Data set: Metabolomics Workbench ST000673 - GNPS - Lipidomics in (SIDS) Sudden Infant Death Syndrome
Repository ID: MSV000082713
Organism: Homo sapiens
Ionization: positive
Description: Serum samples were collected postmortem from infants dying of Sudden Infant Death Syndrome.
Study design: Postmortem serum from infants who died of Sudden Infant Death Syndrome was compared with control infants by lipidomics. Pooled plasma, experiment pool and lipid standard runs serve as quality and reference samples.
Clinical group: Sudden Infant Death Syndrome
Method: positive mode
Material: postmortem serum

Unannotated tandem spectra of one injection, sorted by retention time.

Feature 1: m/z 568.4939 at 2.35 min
251.1987, 21
279.2328, 26
383.3294, 24
399.3581, 20
401.3393, 55
433.3685, 34
487.4355, 31
497.4330, 143
510.3581, 73
515.4448, 272
533.4521, 999
551.4653, 437

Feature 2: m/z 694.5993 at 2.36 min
100.1127, 112
579.5311, 105
633.4422, 55
634.4414, 999
694.5964, 877

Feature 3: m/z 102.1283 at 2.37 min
58.0692, 104
60.0482, 832
60.0845, 166
72.0829, 28
74.0989, 72
84.0824, 21
102.1298, 999

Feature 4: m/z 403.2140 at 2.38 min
321.2110, 786
343.2019, 148
361.2135, 23
362.2249, 17
362.2400, 54
386.2149, 24
403.2130, 999

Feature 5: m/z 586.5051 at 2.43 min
217.1923, 77
219.1744, 106
220.1783, 184
221.1812, 148
235.2045, 126
253.2155, 225
263.2349, 123
279.2316, 68
281.2468, 236
289.2366, 260
299.2585, 66
317.2691, 204
372.2333, 92
391.3939, 59
515.4374, 117
533.4540, 281
551.4642, 999
569.4742, 623

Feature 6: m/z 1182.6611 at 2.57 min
487.2790, 65
545.4163, 238
546.3528, 999
546.4203, 212
1182.6591, 998

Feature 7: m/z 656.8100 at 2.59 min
337.0262, 26
393.0891, 22
525.1810, 57
526.1860, 34
527.1877, 81
581.2426, 319
582.2499, 92
583.2506, 362
584.2520, 131
616.1818, 75
637.3066, 822
638.3105, 68
639.3126, 999
640.3137, 478
648.3013, 33
654.3339, 110
656.8110, 240

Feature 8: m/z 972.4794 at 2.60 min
525.1821, 21
581.2435, 147
637.3054, 999
638.3109, 108
654.3320, 300
655.3363, 31
972.4809, 213

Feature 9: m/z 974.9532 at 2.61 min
581.2430, 141
582.2454, 24
637.3055, 999
638.3090, 158
639.3127, 60
640.3157, 40
654.3342, 160
655.3329, 37
659.2877, 677
660.2921, 66
966.4473, 31
974.9593, 609

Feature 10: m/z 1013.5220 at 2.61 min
100.1136, 53
133.0859, 33
376.3189, 68
377.1571, 36
377.3112, 114
581.2453, 169
637.3079, 983
638.3135, 123
654.3378, 168
659.2891, 417
695.3636, 47
736.4101, 999
737.4133, 53
737.4356, 35
953.5294, 86
974.4316, 99
974.9337, 386
975.4368, 89

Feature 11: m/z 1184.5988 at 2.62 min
119.0864, 27
307.1197, 20
397.1992, 55
411.1808, 26
531.2749, 999
548.3016, 106
637.3055, 109
654.3330, 39
1184.6007, 499

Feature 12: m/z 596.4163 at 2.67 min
137.0589, 57
279.2308, 52
391.3539, 27
392.3616, 20
403.3574, 269
405.3723, 28
449.3674, 26
525.4648, 100
543.3640, 53
543.4760, 278
560.4720, 67
561.4859, 999
578.4583, 22
578.4870, 112
579.4916, 277
596.4230, 608

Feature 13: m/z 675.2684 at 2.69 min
361.2308, 15
581.2446, 15
595.1714, 11
613.1467, 14
614.1793, 14
615.1850, 414
615.2524, 20
615.3156, 11
615.4241, 67
615.4529, 44
616.1782, 277
617.1832, 92
617.4125, 11
637.4075, 11
639.1658, 44
639.4189, 15
639.4597, 113
675.2608, 999

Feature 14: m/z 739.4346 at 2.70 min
101.1086, 68
102.1284, 265
103.0849, 58
103.1266, 63
208.1019, 53
209.0673, 62
369.2943, 59
437.1935, 103
532.2784, 57
553.2589, 999
582.2403, 59
619.4908, 314
641.4570, 47
676.4424, 48
677.4040, 331
679.4188, 326
679.4521, 48
703.3500, 65

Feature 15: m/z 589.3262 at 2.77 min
59.0638, 241
531.2718, 8
589.3275, 999

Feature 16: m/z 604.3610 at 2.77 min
74.0991, 190
118.1224, 6
119.0843, 36
133.0658, 9
235.1496, 12
323.2765, 84
324.2740, 47
324.2913, 10
411.1729, 25
531.2728, 108
531.3008, 9
544.3882, 56
546.3558, 53
568.3825, 18
569.4420, 18
587.3403, 18
604.3641, 999

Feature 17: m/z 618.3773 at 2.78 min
88.0770, 39
88.1134, 389
119.0860, 31
263.1278, 23
339.2475, 45
340.2523, 38
397.2039, 22
531.2762, 154
559.1628, 40
559.1840, 20
600.4579, 18
618.3723, 999

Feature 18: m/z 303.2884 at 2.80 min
88.1137, 933
89.0631, 335
97.9898, 175
107.0677, 306
119.0858, 193
138.9665, 859
160.0461, 299
181.0205, 662
220.0584, 584
244.1255, 185
268.2021, 774
268.2737, 968
285.1755, 299
285.2303, 299
286.1297, 300
286.1810, 400
286.2104, 400
286.2216, 999

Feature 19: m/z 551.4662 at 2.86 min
104.1038, 34
164.9159, 36
184.0722, 57
265.2151, 51
279.2309, 39
365.3104, 74
377.3334, 34
401.3419, 107
407.3542, 60
415.3640, 38
417.3736, 180
491.3312, 56
497.4362, 134
515.4434, 517
533.4539, 999
534.2869, 181
534.3237, 44
551.4672, 761

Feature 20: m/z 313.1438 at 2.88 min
91.0552, 740
149.0225, 999
181.0846, 48
205.0852, 361
212.1365, 86
239.0752, 61
296.2799, 54
313.1462, 506

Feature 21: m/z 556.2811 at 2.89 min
107.0492, 32
131.0840, 26
159.0798, 182
175.0157, 40
231.0790, 59
253.1297, 25
357.0679, 22
371.0999, 27
371.2256, 47
373.0970, 52
483.1906, 103
539.2568, 999
556.2745, 130

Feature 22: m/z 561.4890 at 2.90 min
59.0647, 9
88.1154, 8
293.2473, 7
347.2870, 10
391.3552, 14
419.3967, 19
449.3595, 36
463.3785, 9
499.3697, 28
502.2978, 54
502.3126, 16
525.4559, 14
525.4748, 37
543.3652, 16
543.3931, 10
543.4681, 53
543.4880, 20
561.4865, 999

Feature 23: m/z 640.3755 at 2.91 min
88.1153, 19
100.1143, 50
101.1092, 54
102.1283, 148
165.0909, 35
279.2339, 46
419.3840, 35
429.3734, 66
433.4015, 26
539.2489, 53
543.0767, 49
569.4908, 22
580.3066, 62
587.4976, 117
604.3940, 60
605.5134, 204
623.5251, 224
640.3719, 999

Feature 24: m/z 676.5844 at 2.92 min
100.1127, 43
184.0733, 23
557.1667, 67
616.1749, 999
616.4291, 39
617.1727, 23
617.1901, 40
676.5848, 429

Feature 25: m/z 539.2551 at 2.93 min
104.1058, 54
159.0817, 155
184.0716, 287
185.0749, 73
231.0744, 34
344.2724, 41
350.3187, 46
392.3600, 85
458.4046, 56
468.3913, 72
483.1997, 58
486.4148, 64
504.4100, 295
521.3807, 186
521.4154, 70
522.3235, 70
522.4229, 999
539.2582, 397

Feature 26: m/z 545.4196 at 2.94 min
165.0316, 16
183.0404, 50
229.0023, 131
321.2405, 12
379.1111, 37
435.1692, 419
527.4133, 40
528.4285, 11
545.4160, 999

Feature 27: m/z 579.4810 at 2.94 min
59.0635, 147
125.0987, 8
171.1000, 6
223.1729, 6
279.2303, 15
363.3256, 8
391.3549, 10
391.3903, 11
419.3627, 12
463.3706, 6
519.2462, 23
519.3829, 7
525.4654, 34
543.4556, 7
543.4774, 48
561.4858, 243
577.6501, 7
579.4767, 999

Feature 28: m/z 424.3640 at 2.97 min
88.1185, 31
89.0605, 161
133.0862, 147
177.1123, 62
195.1197, 56
239.1489, 999
266.1497, 33
277.2482, 33
323.2283, 203
325.2857, 36
383.2281, 26
389.2688, 132
389.3058, 53
389.3411, 59
389.3496, 26
406.2995, 54
407.2773, 81
407.3343, 410

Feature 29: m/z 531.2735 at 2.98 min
117.0683, 12
119.0856, 558
133.0651, 116
135.0817, 17
235.1491, 32
243.1001, 22
261.1125, 11
263.1277, 100
307.1162, 36
397.2008, 85
411.1808, 75
531.2754, 999

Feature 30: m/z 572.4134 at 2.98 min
121.1052, 38
125.0974, 52
255.1709, 60
257.1692, 37
257.1811, 45
427.2666, 424
445.2868, 39
469.3162, 40
483.4443, 41
501.4685, 523
519.4741, 531
537.3827, 76
537.4829, 263
554.4280, 148
555.3242, 55
555.3875, 999
555.4534, 49
555.4882, 246

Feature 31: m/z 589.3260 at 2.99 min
59.0634, 195
489.3265, 8
531.2730, 9
587.4397, 23
589.3271, 999

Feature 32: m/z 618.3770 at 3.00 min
88.0784, 32
88.1133, 332
119.0887, 27
307.1118, 17
337.2390, 34
338.2321, 20
339.2513, 13
397.2009, 19
411.1772, 24
435.1611, 33
500.1535, 10
500.1836, 10
531.2741, 126
545.2820, 20
558.3508, 9
559.1690, 143
603.1599, 18
618.3733, 999

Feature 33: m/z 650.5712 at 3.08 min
100.1109, 114
184.0749, 118
307.2500, 83
323.2257, 182
324.2292, 359
325.2384, 326
366.2609, 72
367.2800, 85
370.1956, 163
590.4166, 840
591.3635, 111
591.5282, 158
597.4860, 95
609.5053, 999
615.5198, 100
618.4662, 152
632.5470, 206
650.5705, 613

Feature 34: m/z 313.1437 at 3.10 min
65.0401, 44
81.0721, 23
91.0546, 751
121.0271, 45
149.0224, 999
205.0855, 288
209.1080, 30
212.0985, 56
239.0634, 32
253.2533, 37
281.2497, 35
295.1727, 35
313.1419, 401

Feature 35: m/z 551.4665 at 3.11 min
121.1025, 36
161.1348, 25
175.1529, 30
265.2178, 95
279.2340, 64
361.3374, 21
373.3254, 34
383.3436, 21
389.3470, 21
401.3420, 70
403.3526, 22
415.3500, 52
433.3754, 32
473.4402, 28
487.4497, 55
497.4331, 243
515.4438, 294
533.4529, 999

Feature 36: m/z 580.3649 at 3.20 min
59.0643, 61
184.0753, 53
219.1753, 579
451.3573, 60
524.3701, 83
526.4698, 111
527.4365, 77
527.4785, 93
539.2333, 66
544.4819, 231
545.4537, 89
545.4863, 148
562.4865, 999
563.2332, 90
563.4246, 50
563.4740, 163
563.5847, 75
580.3693, 417

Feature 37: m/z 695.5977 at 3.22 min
350.3070, 34
351.3086, 999
580.5358, 42
635.4536, 34
695.6003, 322

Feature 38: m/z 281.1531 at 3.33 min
127.0811, 6
149.0247, 7
155.0537, 6
155.0731, 6
180.0777, 7
197.1032, 16
202.0490, 10
222.1317, 5
225.0850, 13
233.0991, 8
235.1111, 8
239.1528, 14
240.1687, 6
251.1056, 238
264.2087, 8
265.1247, 107
266.1352, 63
281.1532, 999

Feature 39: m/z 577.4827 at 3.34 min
265.2170, 26
279.2367, 14
339.2346, 18
391.3565, 126
405.3703, 42
417.3231, 13
417.3721, 12
427.3661, 12
435.3550, 18
445.3665, 28
449.3636, 14
463.3780, 121
477.3910, 31
517.3540, 17
523.4562, 44
541.4622, 78
559.4705, 428
577.4775, 999

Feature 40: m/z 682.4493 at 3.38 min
59.0644, 68
119.0857, 99
133.0641, 76
237.1632, 59
397.1999, 65
411.1796, 107
531.2740, 197
545.2568, 52
581.2733, 96
608.2512, 74
609.2861, 45
622.1733, 48
622.1907, 66
622.3245, 48
622.4556, 65
637.3409, 773
665.3468, 525
682.4514, 999

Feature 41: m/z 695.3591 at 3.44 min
59.0614, 49
59.0654, 7
131.1027, 34
575.3037, 56
580.5120, 28
580.5419, 257
635.1974, 59
635.2881, 15
635.4020, 44
635.4607, 30
651.3904, 45
678.5351, 31
695.3579, 999

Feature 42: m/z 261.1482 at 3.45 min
88.1211, 50
98.9761, 999
99.9798, 240
140.0025, 205
141.0044, 339
141.0147, 63
158.9987, 622
159.0321, 168
160.0007, 186
160.0188, 135
201.0248, 113
201.0658, 189
202.0466, 38
220.0589, 382
244.1051, 42
244.1260, 125
244.1746, 125
261.1522, 194

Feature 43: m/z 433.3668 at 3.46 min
93.0697, 14
95.0917, 29
119.0804, 40
119.0919, 25
120.0871, 66
136.0854, 57
273.2629, 37
275.2263, 37
319.2625, 13
369.3633, 58
397.3480, 37
415.3569, 648
416.2091, 92
416.2239, 222
416.2746, 130
433.3689, 999

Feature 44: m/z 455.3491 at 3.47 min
88.1144, 12
220.2034, 15
221.2299, 21
280.2399, 48
301.1461, 23
302.1466, 27
384.3391, 25
402.3355, 77
402.3710, 10
413.2687, 69
414.2722, 519
420.3513, 191
420.3943, 16
438.3575, 75
438.3778, 11
438.3914, 27
455.3519, 999

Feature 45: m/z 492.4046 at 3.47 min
86.0956, 48
100.1149, 61
101.1146, 107
102.1284, 999
124.9985, 83
149.0240, 50
163.0120, 43
181.0332, 28
251.0472, 53
307.1132, 279
363.1742, 406
411.1111, 31
419.2347, 382
433.2754, 288
475.2961, 526
492.4041, 560

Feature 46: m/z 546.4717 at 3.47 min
59.0641, 229
104.1044, 194
163.1423, 139
251.2424, 172
373.3779, 472
391.3838, 564
409.4088, 757
437.3981, 624
437.4193, 170
479.4013, 238
487.2736, 509
493.4464, 241
511.4022, 552
511.4384, 513
528.4260, 187
529.3769, 250
529.4180, 245
529.4465, 999

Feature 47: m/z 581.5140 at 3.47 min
69.0722, 131
105.0729, 108
149.1329, 96
155.1035, 98
161.1358, 100
184.0682, 107
263.2332, 247
433.4039, 164
525.3766, 933
527.4603, 90
527.4930, 478
545.4848, 999
545.4991, 933
546.4965, 184
563.4897, 695
563.5109, 882
564.4541, 250
564.5664, 187

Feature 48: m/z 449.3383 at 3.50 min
59.0635, 547
279.2335, 50
297.2377, 21
414.3270, 20
432.3403, 30
449.3345, 999

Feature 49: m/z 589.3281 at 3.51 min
59.0627, 119
420.2563, 6
551.4039, 15
551.4205, 22
571.3408, 22
571.4109, 30
571.4429, 22
571.5307, 22
589.3309, 999

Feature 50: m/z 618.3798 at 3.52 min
88.1139, 230
500.1613, 22
531.2762, 72
544.1448, 30
559.1718, 193
582.3477, 23
600.4088, 32
618.3829, 999

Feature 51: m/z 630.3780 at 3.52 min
100.1136, 78
119.0865, 65
133.0687, 21
263.1283, 13
307.1226, 10
357.0683, 14
373.0898, 12
397.2006, 28
404.1688, 12
531.2743, 385
570.3906, 32
570.4116, 12
571.3846, 11
589.4197, 29
594.4175, 29
595.4897, 24
598.4493, 16
630.3824, 999

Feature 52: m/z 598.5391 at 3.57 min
219.1730, 21
220.1784, 22
245.2210, 30
249.2183, 27
263.2361, 47
401.3427, 24
419.3903, 27
433.4017, 39
447.3760, 30
447.4243, 35
509.4693, 58
527.4803, 444
545.4924, 999
563.5001, 832
581.5110, 895
598.5436, 254

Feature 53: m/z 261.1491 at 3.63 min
98.9760, 999
99.9813, 158
140.0014, 322
140.9990, 59
141.0038, 88
158.9972, 649
159.0289, 131
159.9972, 388
160.0366, 113
201.0614, 260
208.1742, 107
219.0883, 88
220.0085, 44
220.0510, 132
220.0593, 110
226.1840, 134
244.1197, 93
244.1534, 46

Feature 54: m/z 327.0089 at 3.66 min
83.0843, 45
98.9854, 861
100.1124, 74
152.0629, 243
153.0745, 244
168.0535, 106
174.9912, 414
175.0107, 65
182.0184, 89
215.0283, 251
228.0787, 186
229.1094, 99
250.9983, 886
251.0475, 195
309.2732, 217
310.1848, 58
310.3042, 58
327.0056, 999

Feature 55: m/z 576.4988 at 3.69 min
279.2325, 144
305.2465, 36
403.3610, 22
417.3666, 24
461.3681, 28
462.3708, 29
523.4507, 71
541.4644, 125
558.4677, 25
559.4728, 999

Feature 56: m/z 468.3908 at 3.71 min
88.1120, 13
89.0616, 48
133.0835, 67
177.1139, 72
195.1202, 23
221.1347, 16
283.1752, 494
405.3734, 14
415.3575, 14
415.4193, 19
451.3527, 125
451.4063, 55
468.3873, 999

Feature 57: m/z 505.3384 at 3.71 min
59.0625, 81
59.0686, 14
88.1110, 21
115.0882, 16
133.0620, 17
149.1396, 27
243.1500, 12
338.2234, 14
429.3658, 77
447.3759, 230
469.4073, 32
487.3998, 16
505.3458, 999

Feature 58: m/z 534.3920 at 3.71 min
59.0611, 13
83.0873, 40
88.1134, 364
100.1142, 56
102.1378, 45
143.1535, 93
144.1126, 27
397.0356, 155
439.1350, 209
447.3645, 94
499.1865, 25
516.4454, 101
534.3972, 999

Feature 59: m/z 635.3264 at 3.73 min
59.0626, 32
163.1096, 31
219.1736, 50
241.1943, 43
279.1135, 37
361.0902, 36
467.1346, 192
500.1531, 69
523.1974, 223
573.1791, 52
573.3675, 32
575.3909, 29
579.2632, 239
599.4030, 104
618.1730, 82
618.1884, 53
618.2040, 35
635.3267, 999

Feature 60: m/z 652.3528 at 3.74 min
219.1759, 28
467.1344, 29
523.1976, 91
579.2639, 115
611.3884, 21
616.1850, 20
635.3240, 999
652.3438, 121

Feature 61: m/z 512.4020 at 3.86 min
88.1145, 76
89.0620, 90
125.0653, 53
133.0838, 237
177.1120, 104
221.1351, 92
238.9595, 36
283.1701, 64
315.3095, 42
327.2020, 999
379.3577, 192
391.3441, 46
421.3714, 149
477.3428, 90
477.3822, 108
477.4007, 39
495.3622, 72
495.3849, 316

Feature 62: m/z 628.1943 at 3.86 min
73.0492, 22
207.0306, 58
223.0632, 205
241.0729, 40
267.0002, 186
281.0503, 174
297.0810, 70
341.0161, 163
355.0691, 797
371.1005, 999
389.1161, 29
413.2636, 22
429.0858, 136
445.1189, 261
593.1562, 91
611.1620, 36
628.1936, 685

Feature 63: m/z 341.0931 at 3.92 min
88.1166, 26
102.0922, 28
151.0593, 34
152.0634, 17
165.0709, 36
182.0737, 50
213.1318, 54
229.0325, 81
229.0443, 98
247.0625, 58
324.1650, 117
341.0909, 999

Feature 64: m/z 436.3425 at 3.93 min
71.0874, 18
81.0717, 12
113.1303, 14
149.0214, 485
167.0323, 49
167.0444, 21
270.2349, 50
279.1631, 108
353.2274, 73
383.3326, 59
391.2834, 509
418.3734, 146
419.2572, 44
419.3236, 62
419.3462, 35
419.3618, 13
436.3449, 999

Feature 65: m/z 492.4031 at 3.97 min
88.1139, 22
100.1107, 60
101.1109, 75
102.1281, 999
149.0225, 24
251.0486, 52
307.1102, 58
363.1704, 153
419.2355, 135
475.2994, 267
492.4014, 676

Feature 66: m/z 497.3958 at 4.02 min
59.0630, 238
89.0596, 146
133.0800, 119
184.0773, 595
256.9643, 83
309.2111, 817
413.2831, 315
415.2709, 579
420.3611, 317
453.2557, 824
462.3911, 444
462.4154, 999
479.3286, 113

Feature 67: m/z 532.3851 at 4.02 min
71.0920, 74
149.0260, 54
165.0906, 56
213.1656, 192
281.1929, 147
313.2757, 311
341.2724, 243
353.3062, 247
370.3372, 591
473.2574, 572
497.3771, 999
515.3376, 299
515.3835, 398

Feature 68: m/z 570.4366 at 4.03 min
177.0910, 315
177.1112, 21
255.2350, 25
281.2462, 22
385.2070, 168
413.2711, 21
475.4415, 23
489.4595, 102
499.4493, 58
507.4658, 38
517.4567, 122
535.4586, 30
535.4756, 50
535.4988, 18
553.4490, 30
553.4598, 34
553.4821, 106
570.4299, 999

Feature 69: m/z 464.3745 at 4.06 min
74.0988, 705
88.1138, 16
149.0220, 22
171.1497, 19
281.0458, 105
343.0031, 33
355.0705, 74
391.2847, 35
429.3713, 24
432.3427, 18
464.3721, 999

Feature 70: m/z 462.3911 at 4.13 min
100.1128, 53
147.0638, 51
151.0781, 129
165.0924, 226
174.0939, 56
203.1119, 195
207.0277, 61
341.0186, 224
374.3136, 81
403.3541, 180
420.3529, 86
426.3373, 65
427.3427, 250
427.3609, 289
444.3869, 999
445.1017, 252
445.1390, 67
445.3621, 546

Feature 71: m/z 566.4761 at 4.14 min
88.1117, 163
135.1166, 22
147.1171, 28
229.1912, 36
243.2134, 43
259.2437, 23
369.3516, 999
377.3448, 45
419.3572, 24
479.3754, 42
513.4240, 20
548.3862, 38
549.3593, 23
549.4562, 24
566.4722, 614

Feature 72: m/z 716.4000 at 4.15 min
119.0872, 156
269.1223, 43
285.1744, 65
381.1971, 32
395.2043, 36
413.2142, 33
417.2302, 46
431.2257, 159
497.2068, 54
563.2830, 101
565.3002, 340
593.3861, 40
616.1775, 81
617.1824, 211
654.1395, 114
699.3783, 999
699.4285, 32
716.4020, 966

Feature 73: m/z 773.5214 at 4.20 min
184.0740, 35
535.1964, 22
579.2821, 15
580.2469, 15
614.1681, 22
614.1779, 13
644.2568, 22
667.4070, 32
699.2995, 26
700.3192, 153
700.3434, 41
711.3906, 20
713.2830, 19
713.3616, 15
713.5112, 23
756.3381, 13
756.3896, 160
773.5175, 999

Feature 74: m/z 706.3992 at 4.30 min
88.1143, 81
130.1415, 26
184.0740, 68
413.2735, 47
414.2959, 145
414.3086, 98
415.3044, 341
421.2076, 47
621.3929, 101
621.4183, 120
643.4069, 88
646.1794, 88
646.2045, 15
671.5369, 149
671.5543, 127
689.4576, 30
689.5503, 106
706.4050, 999
